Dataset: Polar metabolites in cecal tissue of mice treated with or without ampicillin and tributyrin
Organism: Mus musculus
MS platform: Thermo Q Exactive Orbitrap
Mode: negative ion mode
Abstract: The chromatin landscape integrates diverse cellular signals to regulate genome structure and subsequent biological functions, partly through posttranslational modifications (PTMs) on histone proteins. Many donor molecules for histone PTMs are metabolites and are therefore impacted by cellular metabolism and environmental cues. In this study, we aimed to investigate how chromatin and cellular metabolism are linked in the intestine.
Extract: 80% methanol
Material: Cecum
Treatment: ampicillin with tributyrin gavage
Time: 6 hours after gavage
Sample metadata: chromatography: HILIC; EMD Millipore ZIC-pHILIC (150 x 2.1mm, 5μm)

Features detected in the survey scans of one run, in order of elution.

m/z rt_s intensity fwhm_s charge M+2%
107.036 877 1.2e5 11 - -
369.085 877 8.1e4 15 - -
132.057 877 5.1e4 9 - -
462.093 877 3.4e5 17 1 3
458.116 877 5.3e4 13 1 -
511.056 877 4.8e4 11 1 -
473.132 877 4.1e4 13 1 -
730.091 877 4.1e4 17 1 -
221.047 879 2.5e5 17 - -
187.061 879 6.3e4 19 - -
98.967 879 4.1e4 15 - -
545.154 879 3.8e5 17 1 -
502.073 879 2.1e5 13 - -
556.165 879 2.1e5 19 1 -
465.104 879 9.6e4 13 - -
547.171 879 8.4e4 13 1 -
544.156 879 8.2e4 17 - -
451.089 879 8.1e4 38 1 -
688.100 879 5.0e4 17 1 -
690.115 879 4.8e4 15 - -
112.023 881 2.7e5 38 - -
308.080 881 1.8e5 13 - -
391.110 881 1.5e5 11 1 -
235.022 881 1.0e5 17 - -
413.074 881 8.7e4 17 - -
220.051 881 5.8e4 19 - -
394.067 881 5.5e4 19 - -
158.046 881 5.1e4 19 - -
117.056 881 4.2e4 128 - -
858.161 881 7.4e4 13 1 8
477.113 881 4.8e4 15 - -
566.050 881 3.9e4 15 1 -
395.064 883 1.9e5 19 1 -
240.045 883 1.4e5 15 - -
387.078 883 5.4e4 17 - -
258.062 883 4.8e4 13 - -
542.114 883 3.1e5 13 1 5
497.143 883 2.0e5 15 1 -
550.100 883 1.4e5 13 1 -
471.070 883 7.1e4 18 - -
